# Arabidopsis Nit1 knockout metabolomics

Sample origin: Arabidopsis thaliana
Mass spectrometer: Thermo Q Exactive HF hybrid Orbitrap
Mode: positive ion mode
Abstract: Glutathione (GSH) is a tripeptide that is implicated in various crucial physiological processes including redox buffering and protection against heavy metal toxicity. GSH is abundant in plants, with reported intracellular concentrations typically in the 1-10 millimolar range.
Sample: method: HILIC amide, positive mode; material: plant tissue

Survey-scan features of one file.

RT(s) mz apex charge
83 116.071 1.7e6 -
83 179.110 1.6e6 -
83 252.018 1.6e6 1
83 219.077 1.3e6 -
83 132.102 8.8e5 -
84 251.088 4.4e6 -
84 130.050 4.3e6 1
84 156.102 3.5e6 1
84 344.054 1.9e6 -
84 174.113 1.7e6 -
84 112.039 1.6e6 -
84 402.140 1.2e6 1
84 438.176 1.1e6 -
84 139.075 7.5e5 -
84 328.079 7.5e5 -
84 336.108 5.7e6 -
84 102.128 5.0e6 -
84 353.135 3.3e6 -
84 321.148 3.0e6 1
84 191.085 2.2e6 1
84 130.159 2.2e6 -
84 212.023 2.0e6 1
84 159.113 1.2e6 -
84 374.064 1.1e6 -
84 60.045 1.1e6 -
84 111.055 9.3e5 -
84 124.087 8.7e5 -
84 128.107 8.2e5 -
84 343.130 8.1e5 -
84 266.034 6.8e6 1
84 101.079 1.5e6 -
84 195.992 1.1e6 -
84 61.040 9.3e5 -
85 84.044 4.2e6 1
85 194.067 1.6e6 -
85 162.058 1.3e6 -
85 229.071 2.7e6 1
85 192.077 2.5e6 1
85 188.092 1.8e6 -
85 264.108 1.8e6 1
86 212.150 3.6e6 1
86 146.064 5.3e6 -
87 239.149 3.9e6 1
87 610.214 3.9e6 1
87 256.176 2.6e6 1
87 631.143 1.1e6 -
87 593.187 1.1e6 1
88 79.021 1.8e6 1
88 300.202 2.1e6 1
89 164.074 1.5e6 1
89 374.145 7.8e5 1
89 72.045 1.0e6 -
89 111.055 9.8e5 -
90 92.037 1.4e6 1
90 615.169 1.1e6 1
90 149.074 1.1e6 -
90 133.086 8.6e5 -
90 125.071 8.4e5 1
90 173.079 8.3e5 1
90 189.053 7.8e5 -
90 354.068 2.3e6 1
90 344.228 2.0e6 1
90 128.071 8.3e5 1
90 332.332 1.0e6 1
91 279.138 3.6e6 1
91 149.074 2.5e6 1
91 130.086 1.2e6 1
91 261.127 8.9e5 1
92 221.092 6.2e6 1
92 388.254 1.7e6 1
92 116.053 5.2e6 -
93 130.159 1.7e6 -
93 118.086 1.6e6 1
93 181.097 1.1e6 1
93 61.040 9.3e5 -
93 213.064 8.8e5 -
93 312.363 7.9e5 1
94 163.133 2.3e6 -
94 114.092 8.1e5 -
95 207.065 3.1e6 1
95 146.060 2.2e6 1
95 432.281 1.7e6 1
95 284.331 8.0e5 -
95 118.065 1.9e6 -
95 61.040 1.0e6 -
97 252.018 4.1e6 1
97 188.020 7.5e5 -
98 166.036 1.1e6 -
99 118.065 1.8e6 -
100 130.159 1.6e6 -
100 210.110 8.0e5 1
100 145.076 2.3e6 -
101 104.071 1.6e6 1
101 103.956 1.5e6 1
101 121.966 1.0e6 -
101 191.082 4.8e6 1
101 121.040 2.9e6 1
101 123.964 1.0e6 -
102 126.055 1.4e6 1
102 139.050 6.1e6 1
102 103.956 4.4e6 1
102 121.966 3.8e6 -
102 121.040 3.1e6 1
102 123.965 1.7e6 -
103 158.027 4.7e6 1
103 151.079 2.0e6 1
103 410.131 1.9e6 1
103 130.159 1.7e6 -
106 160.076 9.3e5 -
107 308.124 7.9e5 1
107 118.065 1.9e6 -
108 214.253 1.7e6 1
109 322.092 2.4e6 1
109 230.248 9.4e5 1
109 88.076 3.2e6 -
109 87.055 7.9e5 -
110 335.161 8.3e5 1
112 118.065 1.8e6 -
112 88.076 3.0e6 -
112 206.121 2.2e6 1
114 118.065 1.8e6 -
114 396.115 1.1e6 1
114 116.071 1.0e6 1
116 88.076 3.3e6 -
116 122.097 7.9e5 -
116 137.063 6.5e6 1
116 387.202 1.0e6 -
116 119.053 7.7e5 1
117 92.037 1.1e6 1
117 813.258 8.4e5 -
118 163.133 2.2e6 -
118 146.081 7.5e5 -
119 122.097 4.9e6 1
119 168.066 1.1e6 1
120 235.181 9.0e5 1
120 191.143 1.3e6 -
120 303.134 1.3e6 1
120 287.110 8.0e5 1
121 180.087 1.5e6 1
122 282.155 6.2e6 1
122 384.133 9.9e5 -
122 633.292 8.2e5 1
122 180.102 3.4e6 1
122 263.176 1.1e6 1
123 179.074 3.3e6 1
123 161.063 2.5e6 1
123 144.175 2.4e6 1
123 160.076 9.0e5 1
124 91.054 2.3e6 -
125 127.123 6.6e6 1
125 147.044 3.1e6 1
126 130.159 2.0e6 -
126 133.101 1.3e6 -
126 457.111 6.8e6 1
126 808.303 6.2e6 1
126 118.065 5.6e6 1
126 91.054 3.5e6 1
126 109.043 3.2e6 -
126 137.060 2.3e6 1
126 137.096 2.0e6 -
126 109.046 1.8e6 -
126 86.060 1.7e6 -
126 419.155 1.5e6 -
126 517.171 1.3e6 1
126 179.070 9.9e5 1
126 92.037 9.5e5 -
126 252.196 8.9e5 1
127 316.139 2.1e6 1
127 146.081 1.5e6 -
127 220.082 1.3e6 -
127 155.070 3.2e6 1
128 133.101 3.6e6 1
128 95.049 1.1e6 -
128 158.031 8.2e5 -
128 137.096 2.8e6 -
128 207.077 1.4e6 1
128 110.993 1.1e6 -
128 436.210 9.4e5 -
128 280.122 8.4e5 -
128 67.054 7.5e5 -
129 118.065 3.6e6 -
129 146.060 1.5e6 -
129 225.076 1.4e6 -
129 105.034 1.2e6 -
129 388.233 1.1e6 1
129 158.027 4.4e6 1
132 170.118 6.2e6 -
132 223.133 5.9e6 1
132 160.076 9.8e5 -
132 183.065 9.6e5 -
132 302.160 6.6e6 1
132 392.075 1.5e6 1
132 376.101 1.5e6 1
132 174.055 1.0e6 -
133 155.154 5.2e6 1
133 167.107 1.9e6 1
133 205.071 1.1e6 -
134 123.044 2.2e6 1
134 195.062 1.9e6 -
134 102.055 1.9e6 -
